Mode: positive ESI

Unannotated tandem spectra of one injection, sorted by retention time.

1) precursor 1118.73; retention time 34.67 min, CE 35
less abundant [8 to 33%]: 874.00, 694.30, 1075.39, 644.68, 722.41, 759.21. abundant [over 33%]: 956.56, 794.40, 649.15, 1082.35.

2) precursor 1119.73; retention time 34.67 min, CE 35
less abundant [8 to 33%]: 877.52. abundant [over 33%]: 795.64, 837.90, 1008.83, 714.96, 903.64, 777.30, 957.41, 1061.06, 672.34.

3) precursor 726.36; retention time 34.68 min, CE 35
less abundant [8 to 33%]: 613.52, 707.46, 608.60, 371.12, 685.17, 709.12. abundant [over 33%]: 596.48, 627.55, 708.20, 609.31.

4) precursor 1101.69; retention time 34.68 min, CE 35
low abundance [up to 8%]: 891.38, 892.38, 339.12. less abundant [8 to 33%]: 1083.59, 647.35, 1043.46, 485.28, 486.30, 607.22. abundant [over 33%]: 665.33.

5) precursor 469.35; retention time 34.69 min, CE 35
abundant [over 33%]: 269.23, 439.66, 319.36, 156.23, 450.83, 328.89, 459.80, 433.10, 243.31, 451.62.

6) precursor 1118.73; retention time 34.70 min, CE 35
less abundant [8 to 33%]: 1100.58, 666.20, 836.44, 944.11, 989.42. abundant [over 33%]: 956.47, 1074.51, 794.32, 1081.84, 777.96.

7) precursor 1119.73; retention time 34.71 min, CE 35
less abundant [8 to 33%]: 957.28. abundant [over 33%]: 1060.19, 794.57, 955.91, 921.31, 674.00, 1000.40, 501.71, 777.43, 830.15.

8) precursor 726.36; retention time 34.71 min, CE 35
less abundant [8 to 33%]: 614.49, 273.29, 609.35, 316.31, 631.11. abundant [over 33%]: 596.27, 613.34, 708.34, 627.34, 707.49.

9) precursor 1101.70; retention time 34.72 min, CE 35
low abundance [up to 8%]: 892.37, 486.29, 891.31, 970.40. less abundant [8 to 33%]: 647.24, 485.32, 1043.43, 607.28. abundant [over 33%]: 665.28, 1083.65.

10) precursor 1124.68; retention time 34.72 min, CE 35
low abundance [up to 8%]: 995.56, 1096.68, 994.61, 1038.56. less abundant [8 to 33%]: 1106.60, 1105.61. abundant [over 33%]: 1066.62, 1065.66.

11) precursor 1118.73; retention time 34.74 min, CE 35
less abundant [8 to 33%]: 982.18, 645.92, 602.27, 794.41, 681.95, 897.90. abundant [over 33%]: 956.34, 1100.57, 759.78, 1043.41.

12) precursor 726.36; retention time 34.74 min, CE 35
less abundant [8 to 33%]: 599.25, 708.85, 265.07, 614.36, 540.51, 554.54. abundant [over 33%]: 596.50, 613.25, 609.34, 707.90.

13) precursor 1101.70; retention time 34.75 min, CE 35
low abundance [up to 8%]: 607.36, 486.32, 891.29, 892.30, 970.44. less abundant [8 to 33%]: 647.28, 1083.56, 1043.38, 485.30. abundant [over 33%]: 665.22.

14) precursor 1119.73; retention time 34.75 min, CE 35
less abundant [8 to 33%]: 876.93, 1009.17, 833.79. abundant [over 33%]: 957.14, 1091.65, 1075.70, 794.47, 795.69, 829.99, 1101.13.

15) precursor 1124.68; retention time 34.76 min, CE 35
low abundance [up to 8%]: 994.56, 1096.71. less abundant [8 to 33%]: 1106.60, 1105.63, 995.53. abundant [over 33%]: 1066.65, 1065.68.

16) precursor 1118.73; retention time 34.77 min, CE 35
less abundant [8 to 33%]: 1100.78, 890.56, 682.51, 806.30. abundant [over 33%]: 956.37, 877.84, 664.21, 938.64, 608.19.

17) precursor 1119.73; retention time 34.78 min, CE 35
less abundant [8 to 33%]: 867.46, 794.26, 611.15, 1073.71, 999.08, 795.54. abundant [over 33%]: 957.12, 1080.82, 1101.21, 780.34.

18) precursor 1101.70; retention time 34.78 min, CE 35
low abundance [up to 8%]: 892.30, 891.45, 988.55. less abundant [8 to 33%]: 1083.60, 1043.46, 485.32, 607.28, 486.29. abundant [over 33%]: 665.25, 647.25.

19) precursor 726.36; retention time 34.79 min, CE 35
less abundant [8 to 33%]: 628.29, 626.00, 685.52, 703.00, 333.16. abundant [over 33%]: 613.43, 596.37, 708.35, 609.10, 627.35.

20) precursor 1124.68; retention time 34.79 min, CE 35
low abundance [up to 8%]: 995.70, 1038.60, 1096.70, 1037.65. less abundant [8 to 33%]: 1106.66, 1105.67, 994.58. abundant [over 33%]: 1065.63, 1066.60.

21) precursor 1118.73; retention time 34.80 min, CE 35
low abundance [up to 8%]: 794.52, 947.40. less abundant [8 to 33%]: 675.68, 908.13, 989.88, 647.77, 880.24. abundant [over 33%]: 956.62, 810.15, 955.94.

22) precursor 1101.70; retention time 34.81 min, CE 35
low abundance [up to 8%]: 892.45, 339.23, 891.43. less abundant [8 to 33%]: 1083.64, 647.31, 1043.40, 485.29, 486.30, 607.29. abundant [over 33%]: 665.27.

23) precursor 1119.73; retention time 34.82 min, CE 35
less abundant [8 to 33%]: 921.45, 863.04, 956.47, 665.63. abundant [over 33%]: 777.40, 649.19, 810.37, 1053.83, 1084.03, 830.57.

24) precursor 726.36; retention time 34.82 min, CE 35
less abundant [8 to 33%]: 614.45, 329.36, 628.51, 632.67, 609.41. abundant [over 33%]: 596.31, 627.46, 613.68, 707.16, 708.12.

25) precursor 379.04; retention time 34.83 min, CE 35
less abundant [8 to 33%]: 309.96. abundant [over 33%]: 310.97.

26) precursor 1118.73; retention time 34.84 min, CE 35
less abundant [8 to 33%]: 833.51, 728.20, 818.21, 623.66, 944.81. abundant [over 33%]: 956.37, 794.43, 920.59, 486.64, 539.37.

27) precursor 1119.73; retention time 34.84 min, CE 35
abundant [over 33%]: 672.62, 1083.05, 777.22, 957.28, 882.41, 583.66, 1008.18, 704.53, 1059.29, 877.93.

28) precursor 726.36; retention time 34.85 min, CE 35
less abundant [8 to 33%]: 707.63, 613.75, 318.47, 672.67. abundant [over 33%]: 596.37, 627.28, 609.33, 613.07, 628.17, 708.49.

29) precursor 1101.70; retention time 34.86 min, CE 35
low abundance [up to 8%]: 339.26, 892.43, 486.34, 970.36. less abundant [8 to 33%]: 1083.62, 647.35, 485.29, 1043.60, 607.32. abundant [over 33%]: 665.26.

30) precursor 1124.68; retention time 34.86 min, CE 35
low abundance [up to 8%]: 995.61, 994.56, 1096.68, 1038.66. less abundant [8 to 33%]: 1106.68, 1105.67. abundant [over 33%]: 1066.62, 1065.65.

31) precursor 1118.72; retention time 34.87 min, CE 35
abundant [over 33%]: 794.40, 521.57, 813.71, 809.42, 942.43, 956.37, 877.49, 1091.17, 1008.28, 1061.39.

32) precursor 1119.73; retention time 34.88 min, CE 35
less abundant [8 to 33%]: 990.80, 749.58, 828.74, 722.32. abundant [over 33%]: 810.74, 957.51, 1091.81, 903.36, 781.19, 1101.40.

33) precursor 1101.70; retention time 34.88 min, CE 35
low abundance [up to 8%]: 892.43, 891.42, 970.44. less abundant [8 to 33%]: 647.29, 485.24, 1043.51, 607.35, 486.23. abundant [over 33%]: 665.31, 1083.59.

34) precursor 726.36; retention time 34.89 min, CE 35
less abundant [8 to 33%]: 614.45, 333.23, 469.13, 609.18, 445.01, 678.35. abundant [over 33%]: 613.35, 708.42, 596.50, 627.43.

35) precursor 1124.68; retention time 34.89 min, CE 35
low abundance [up to 8%]: 994.64, 995.62, 1096.70, 1038.70, 1095.58, 1037.71. less abundant [8 to 33%]: 1105.68, 1106.62. abundant [over 33%]: 1065.65, 1066.61.

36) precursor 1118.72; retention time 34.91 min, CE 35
low abundance [up to 8%]: 768.13. less abundant [8 to 33%]: 818.56, 691.87, 673.38. abundant [over 33%]: 794.54, 861.15, 956.50, 682.46, 884.43, 826.39.

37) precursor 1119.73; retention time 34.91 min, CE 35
abundant [over 33%]: 795.48, 1087.06, 1047.64, 1059.03, 1001.54, 957.18, 1083.39, 777.45, 936.54, 793.90.

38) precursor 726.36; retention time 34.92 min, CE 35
less abundant [8 to 33%]: 608.35, 609.30, 627.34, 487.00, 655.19. abundant [over 33%]: 613.29, 708.30, 596.34, 614.26, 707.60.

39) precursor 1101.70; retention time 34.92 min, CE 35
low abundance [up to 8%]: 891.34, 339.24, 486.35. less abundant [8 to 33%]: 1083.69, 647.27, 1043.50, 485.28, 607.38, 892.45. abundant [over 33%]: 665.31.

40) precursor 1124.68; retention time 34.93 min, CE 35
low abundance [up to 8%]: 994.60, 995.63, 1038.59, 1096.69. less abundant [8 to 33%]: 1106.59, 1105.64. abundant [over 33%]: 1066.63, 1065.68.

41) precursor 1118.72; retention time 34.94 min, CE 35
less abundant [8 to 33%]: 910.66, 794.57, 797.80, 397.37, 682.49. abundant [over 33%]: 956.12, 529.65, 1102.66.

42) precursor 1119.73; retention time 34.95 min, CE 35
abundant [over 33%]: 810.67, 891.28, 808.27, 795.60, 773.31, 768.40, 673.33, 1033.39, 682.43, 1104.77.

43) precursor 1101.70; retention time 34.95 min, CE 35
low abundance [up to 8%]: 486.32, 970.42, 892.37, 891.34. less abundant [8 to 33%]: 1083.51, 647.31, 485.33, 1043.46, 607.22. abundant [over 33%]: 665.32.

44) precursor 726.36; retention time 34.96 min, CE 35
less abundant [8 to 33%]: 445.00, 595.74, 709.05, 609.08, 608.19. abundant [over 33%]: 613.44, 708.00, 627.35, 596.48, 707.11.

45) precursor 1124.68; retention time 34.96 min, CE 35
low abundance [up to 8%]: 995.58, 994.57, 1038.60, 1096.67. less abundant [8 to 33%]: 1106.61, 1105.65. abundant [over 33%]: 1066.62, 1065.61.

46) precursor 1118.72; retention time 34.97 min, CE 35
less abundant [8 to 33%]: 1005.66, 938.80, 650.12, 955.87, 312.21. abundant [over 33%]: 794.25, 956.56, 705.59.

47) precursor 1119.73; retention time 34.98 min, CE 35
less abundant [8 to 33%]: 795.75, 877.65, 1101.69, 508.29, 873.14, 386.09, 777.74, 980.05, 654.37. abundant [over 33%]: 830.05.

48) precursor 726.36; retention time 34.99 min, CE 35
less abundant [8 to 33%]: 628.41, 686.29, 487.45. abundant [over 33%]: 708.24, 596.44, 613.45, 609.33, 627.26, 614.64, 707.33.

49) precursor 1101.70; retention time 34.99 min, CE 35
low abundance [up to 8%]: 339.22, 892.39. less abundant [8 to 33%]: 647.40, 1083.72, 1043.35, 485.29, 607.29, 891.47, 486.25. abundant [over 33%]: 665.24.

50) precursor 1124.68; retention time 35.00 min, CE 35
low abundance [up to 8%]: 995.58, 1038.61, 1096.64, 994.50. less abundant [8 to 33%]: 1106.64, 1105.71. abundant [over 33%]: 1066.64, 1065.66.

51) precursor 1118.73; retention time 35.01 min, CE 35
less abundant [8 to 33%]: 809.73, 980.82, 1073.59, 857.08, 794.56. abundant [over 33%]: 956.46, 1004.76, 573.54, 668.56, 1038.42.

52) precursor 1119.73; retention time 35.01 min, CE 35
less abundant [8 to 33%]: 827.75, 948.81, 915.68, 1087.08, 1101.58, 974.50. abundant [over 33%]: 830.27, 957.53, 667.20, 877.22.

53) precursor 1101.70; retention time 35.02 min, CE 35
low abundance [up to 8%]: 892.35, 891.46, 607.19, 486.37, 504.29. less abundant [8 to 33%]: 1083.63, 647.36, 1043.47, 485.38. abundant [over 33%]: 665.30.

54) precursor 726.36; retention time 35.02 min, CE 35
less abundant [8 to 33%]: 614.54, 628.07, 703.24, 472.51. abundant [over 33%]: 596.50, 708.37, 613.36, 707.55, 627.22, 609.18.

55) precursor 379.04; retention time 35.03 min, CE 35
abundant [over 33%]: 310.97, 309.98.

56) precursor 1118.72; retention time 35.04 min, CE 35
less abundant [8 to 33%]: 794.00, 794.76, 808.37, 791.48. abundant [over 33%]: 1100.39, 1091.70, 956.50, 920.29, 1101.94, 989.37.

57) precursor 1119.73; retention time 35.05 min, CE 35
less abundant [8 to 33%]: 809.47, 908.32. abundant [over 33%]: 795.57, 849.34, 894.49, 1087.15, 712.39, 722.41, 1021.66, 765.52.

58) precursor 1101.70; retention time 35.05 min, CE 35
low abundance [up to 8%]: 891.40, 607.31, 486.29, 970.53, 391.31. less abundant [8 to 33%]: 1083.62, 647.28, 485.35, 1043.34. abundant [over 33%]: 665.23.

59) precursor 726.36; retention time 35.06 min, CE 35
less abundant [8 to 33%]: 609.19, 628.56, 241.33, 333.19, 688.87. abundant [over 33%]: 627.35, 613.19, 596.36, 613.86, 708.15.

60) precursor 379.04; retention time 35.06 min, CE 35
less abundant [8 to 33%]: 309.99. abundant [over 33%]: 310.94.

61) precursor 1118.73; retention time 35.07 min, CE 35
abundant [over 33%]: 794.25, 649.25, 902.51, 989.29, 827.55, 1082.28, 1059.81, 956.28, 649.91, 1038.33.

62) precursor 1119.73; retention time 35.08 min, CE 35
less abundant [8 to 33%]: 988.28, 397.34. abundant [over 33%]: 972.43, 652.45, 962.79, 711.41, 795.22, 812.09.

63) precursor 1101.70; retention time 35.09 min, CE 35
low abundance [up to 8%]: 607.41. less abundant [8 to 33%]: 1083.55, 647.33, 1043.42, 485.30, 664.74, 891.33, 486.24, 892.34. abundant [over 33%]: 665.35.

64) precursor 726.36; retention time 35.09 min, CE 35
less abundant [8 to 33%]: 595.87, 465.07, 614.53, 331.17. abundant [over 33%]: 613.39, 627.33, 596.51, 708.18, 333.21, 609.42.

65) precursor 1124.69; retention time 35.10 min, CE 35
low abundance [up to 8%]: 995.57, 994.64, 1038.70. less abundant [8 to 33%]: 1106.63, 1105.75. abundant [over 33%]: 1066.63, 1065.67.

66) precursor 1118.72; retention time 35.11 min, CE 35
less abundant [8 to 33%]: 609.49, 910.16, 1072.64. abundant [over 33%]: 1082.24, 485.50, 955.85, 956.60, 864.52, 811.38, 989.31.

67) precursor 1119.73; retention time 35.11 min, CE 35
abundant [over 33%]: 812.47, 830.00, 736.17, 882.13, 782.12, 1103.23, 878.83, 932.32, 939.52, 1091.82.

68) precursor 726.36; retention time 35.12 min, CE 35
less abundant [8 to 33%]: 595.33, 708.42, 527.32, 628.51. abundant [over 33%]: 613.34, 627.53, 596.48, 707.72, 333.45, 609.49.

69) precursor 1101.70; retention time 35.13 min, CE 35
low abundance [up to 8%]: 486.23, 892.38, 891.27, 970.39. less abundant [8 to 33%]: 647.23, 485.25, 1043.47, 607.33. abundant [over 33%]: 665.35, 1083.53.

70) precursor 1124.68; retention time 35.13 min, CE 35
low abundance [up to 8%]: 995.64, 994.53, 1038.56, 1096.64. less abundant [8 to 33%]: 1106.64, 1105.65. abundant [over 33%]: 1066.61, 1065.67.

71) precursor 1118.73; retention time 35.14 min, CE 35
less abundant [8 to 33%]: 1020.61, 852.03, 988.96, 1100.72, 938.65, 730.77, 562.90. abundant [over 33%]: 829.35, 1082.12, 794.65.

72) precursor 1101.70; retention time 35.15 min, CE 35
low abundance [up to 8%]: 339.24, 970.39. less abundant [8 to 33%]: 647.30, 1083.57, 485.32, 1043.31, 486.32, 607.37, 891.60. abundant [over 33%]: 665.23.

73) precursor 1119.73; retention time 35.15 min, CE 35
abundant [over 33%]: 650.50, 777.91, 1091.67, 863.41, 618.03, 1092.27, 1075.67, 956.79, 749.66, 962.46.

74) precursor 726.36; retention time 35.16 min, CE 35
less abundant [8 to 33%]: 614.14, 708.11, 609.25, 383.17, 628.52, 707.29, 626.93. abundant [over 33%]: 627.61, 596.43, 613.27.

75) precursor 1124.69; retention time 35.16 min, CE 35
low abundance [up to 8%]: 994.57, 995.63, 1037.64, 1095.67, 1096.65, 1038.63. less abundant [8 to 33%]: 1106.65, 1105.68. abundant [over 33%]: 1066.61, 1065.60.

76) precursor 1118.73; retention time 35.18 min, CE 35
abundant [over 33%]: 1023.08, 956.15, 919.32, 685.46, 501.52, 610.48, 502.61.

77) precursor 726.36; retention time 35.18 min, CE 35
less abundant [8 to 33%]: 627.47, 608.95, 628.57, 554.13, 709.02, 523.32. abundant [over 33%]: 596.41, 708.07, 613.64, 333.55.

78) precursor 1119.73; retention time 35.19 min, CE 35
less abundant [8 to 33%]: 1055.05, 485.52, 910.89. abundant [over 33%]: 1101.63, 795.32, 800.24, 903.30, 879.43.

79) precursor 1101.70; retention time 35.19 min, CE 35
low abundance [up to 8%]: 892.50, 891.50, 339.20. less abundant [8 to 33%]: 1083.56, 647.33, 1043.43, 485.33, 486.22, 607.34. abundant [over 33%]: 665.20.

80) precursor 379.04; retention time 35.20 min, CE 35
less abundant [8 to 33%]: 309.99. abundant [over 33%]: 310.95.

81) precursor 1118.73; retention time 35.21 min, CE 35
abundant [over 33%]: 794.33, 1071.24, 809.48, 910.69, 702.96, 1086.89, 989.23, 667.51, 920.46, 874.27.

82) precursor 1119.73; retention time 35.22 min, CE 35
less abundant [8 to 33%]: 706.44, 655.61, 448.42, 1061.49, 463.27, 830.67, 1100.94. abundant [over 33%]: 1098.06, 1016.56, 813.10.

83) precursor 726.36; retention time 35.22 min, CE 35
less abundant [8 to 33%]: 628.48, 595.68, 553.27, 614.25, 371.41. abundant [over 33%]: 613.23, 596.54, 708.28, 707.48, 627.57.

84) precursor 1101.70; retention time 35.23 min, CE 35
low abundance [up to 8%]: 891.36, 504.30, 970.60, 486.24. less abundant [8 to 33%]: 1083.61, 647.35, 1043.53, 485.35, 607.27. abundant [over 33%]: 665.25.

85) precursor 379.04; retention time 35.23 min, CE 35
abundant [over 33%]: 311.02, 310.14.

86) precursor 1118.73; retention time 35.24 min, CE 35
less abundant [8 to 33%]: 1101.32, 997.89. abundant [over 33%]: 956.11, 736.15, 938.51, 776.27, 1037.09, 454.04, 681.42.

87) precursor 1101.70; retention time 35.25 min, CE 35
low abundance [up to 8%]: 970.60, 892.37, 891.48. less abundant [8 to 33%]: 647.32, 1083.65, 1043.41, 485.30, 607.30, 486.22. abundant [over 33%]: 665.25.

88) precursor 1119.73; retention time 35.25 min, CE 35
less abundant [8 to 33%]: 1101.58, 777.23. abundant [over 33%]: 957.24, 709.98, 795.32, 649.25, 962.88, 577.65, 877.59, 725.10.

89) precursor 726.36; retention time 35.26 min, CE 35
less abundant [8 to 33%]: 608.42, 709.21, 609.26, 333.39, 628.32, 305.22. abundant [over 33%]: 627.45, 596.48, 708.19, 613.49.

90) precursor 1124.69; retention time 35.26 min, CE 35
low abundance [up to 8%]: 995.62, 994.57, 1038.69. less abundant [8 to 33%]: 1106.66, 1105.65. abundant [over 33%]: 1066.61, 1065.65.

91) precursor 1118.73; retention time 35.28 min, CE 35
less abundant [8 to 33%]: 1020.19, 938.48. abundant [over 33%]: 963.17, 879.54, 939.13, 828.61, 877.50.

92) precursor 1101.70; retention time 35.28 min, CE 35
low abundance [up to 8%]: 970.35, 339.22, 891.37. less abundant [8 to 33%]: 1083.60, 647.32, 1043.33, 485.21, 607.20, 486.25. abundant [over 33%]: 665.24.

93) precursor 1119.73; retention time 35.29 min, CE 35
less abundant [8 to 33%]: 706.70, 1091.75, 837.34, 880.47, 871.17, 885.73. abundant [over 33%]: 795.47, 893.25, 957.22, 827.99.

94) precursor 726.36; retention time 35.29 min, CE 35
less abundant [8 to 33%]: 685.39, 682.38, 628.27, 708.55. abundant [over 33%]: 596.48, 613.42, 609.20, 627.43, 372.53, 707.76.

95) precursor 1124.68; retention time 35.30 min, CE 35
low abundance [up to 8%]: 995.53, 994.51, 1096.77, 1037.65, 1095.60. less abundant [8 to 33%]: 1106.64, 1105.65. abundant [over 33%]: 1066.66, 1065.68.

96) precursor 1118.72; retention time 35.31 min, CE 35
less abundant [8 to 33%]: 1049.66, 1100.16, 658.33, 872.54. abundant [over 33%]: 1082.59, 789.63, 1000.63, 877.53, 1103.13, 1073.83.

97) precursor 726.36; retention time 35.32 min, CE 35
less abundant [8 to 33%]: 703.56, 371.18, 627.63, 608.55, 559.07. abundant [over 33%]: 613.42, 707.74, 596.46, 595.58, 609.38.

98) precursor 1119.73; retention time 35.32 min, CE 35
less abundant [8 to 33%]: 581.40, 963.83, 740.50, 1049.87, 811.13, 745.30. abundant [over 33%]: 957.29, 1087.12, 1065.32, 882.71.

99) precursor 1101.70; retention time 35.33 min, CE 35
low abundance [up to 8%]: 504.22, 486.24, 970.36, 891.43. less abundant [8 to 33%]: 1083.64, 647.29, 1043.38, 485.25, 607.31. abundant [over 33%]: 665.23.

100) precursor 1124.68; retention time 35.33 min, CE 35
low abundance [up to 8%]: 994.59, 995.70, 1038.70, 1095.67, 1096.63. less abundant [8 to 33%]: 1106.64, 1105.69. abundant [over 33%]: 1066.61, 1065.65.

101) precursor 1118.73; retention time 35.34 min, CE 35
less abundant [8 to 33%]: 1060.27, 794.36, 616.24, 955.49. abundant [over 33%]: 956.25, 621.59, 667.59, 486.21, 994.30, 396.26.

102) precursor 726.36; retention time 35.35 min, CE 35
less abundant [8 to 33%]: 609.72, 332.77, 315.50, 597.46, 302.61, 628.47. abundant [over 33%]: 627.31, 613.50, 596.41, 707.66.

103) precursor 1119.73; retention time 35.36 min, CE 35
low abundance [up to 8%]: 1075.93, 929.61. less abundant [8 to 33%]: 795.45, 811.12, 1065.03, 794.16, 1087.16, 680.78, 971.89. abundant [over 33%]: 957.49.

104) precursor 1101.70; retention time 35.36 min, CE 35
low abundance [up to 8%]: 504.28, 970.36. less abundant [8 to 33%]: 1083.54, 647.22, 485.30, 1043.40, 607.33, 891.51, 486.25. abundant [over 33%]: 665.36.

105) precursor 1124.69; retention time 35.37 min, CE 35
low abundance [up to 8%]: 994.60, 995.66, 1038.68, 1095.67, 1096.65. less abundant [8 to 33%]: 1106.65, 1105.67. abundant [over 33%]: 1066.66, 1065.63.

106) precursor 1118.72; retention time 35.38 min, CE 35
less abundant [8 to 33%]: 948.84, 1020.71. abundant [over 33%]: 938.27, 956.31, 989.04, 521.41, 1100.58, 799.39.

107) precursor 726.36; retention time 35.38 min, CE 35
less abundant [8 to 33%]: 333.35, 690.14, 614.37, 390.63. abundant [over 33%]: 596.30, 708.33, 707.50, 627.37, 613.55, 609.30.

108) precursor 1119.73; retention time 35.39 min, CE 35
less abundant [8 to 33%]: 890.60. abundant [over 33%]: 949.92, 957.42, 1069.13, 486.00, 521.49, 1075.48, 602.20, 909.45, 810.93.

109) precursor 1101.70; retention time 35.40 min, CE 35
low abundance [up to 8%]: 486.35, 891.50, 504.30, 988.36. less abundant [8 to 33%]: 1083.61, 647.29, 485.33, 1043.28, 607.20. abundant [over 33%]: 665.23.

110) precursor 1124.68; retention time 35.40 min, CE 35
low abundance [up to 8%]: 994.53, 995.59, 1038.69, 1037.64, 1095.61, 1096.69. less abundant [8 to 33%]: 1105.70, 1106.64. abundant [over 33%]: 1065.64, 1066.60.

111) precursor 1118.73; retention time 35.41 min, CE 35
less abundant [8 to 33%]: 609.31, 908.71. abundant [over 33%]: 914.44, 1086.62, 987.94, 1072.50, 938.39.

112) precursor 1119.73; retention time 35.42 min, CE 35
less abundant [8 to 33%]: 725.31. abundant [over 33%]: 957.64, 796.66, 606.48, 691.26, 597.53, 808.69, 845.41, 1075.48, 749.55.

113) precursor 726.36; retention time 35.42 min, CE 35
less abundant [8 to 33%]: 573.38, 315.44, 537.69. abundant [over 33%]: 613.56, 609.05, 627.40, 333.27, 596.56, 707.25, 708.21.

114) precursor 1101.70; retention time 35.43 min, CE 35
low abundance [up to 8%]: 486.31, 339.17, 970.56. less abundant [8 to 33%]: 1083.51, 647.36, 485.27, 1043.54, 607.33, 891.47. abundant [over 33%]: 665.20.

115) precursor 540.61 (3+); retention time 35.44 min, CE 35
less abundant [8 to 33%]: 523.02. abundant [over 33%]: 506.04, 467.57, 341.04, 896.06, 407.25, 449.33, 418.25, 490.97, 512.73.

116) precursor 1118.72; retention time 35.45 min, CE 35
less abundant [8 to 33%]: 1086.67, 587.23, 841.26. abundant [over 33%]: 1043.39, 749.40, 955.98, 788.61, 836.40, 665.66, 1100.19.

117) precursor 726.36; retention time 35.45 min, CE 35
less abundant [8 to 33%]: 333.26, 628.50, 609.37, 334.29, 708.73, 500.31. abundant [over 33%]: 596.38, 627.46, 613.38, 707.99.

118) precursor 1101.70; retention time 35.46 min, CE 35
low abundance [up to 8%]: 891.46, 339.14, 892.37. less abundant [8 to 33%]: 1083.60, 647.36, 1043.47, 485.34, 607.30, 486.19. abundant [over 33%]: 665.23.
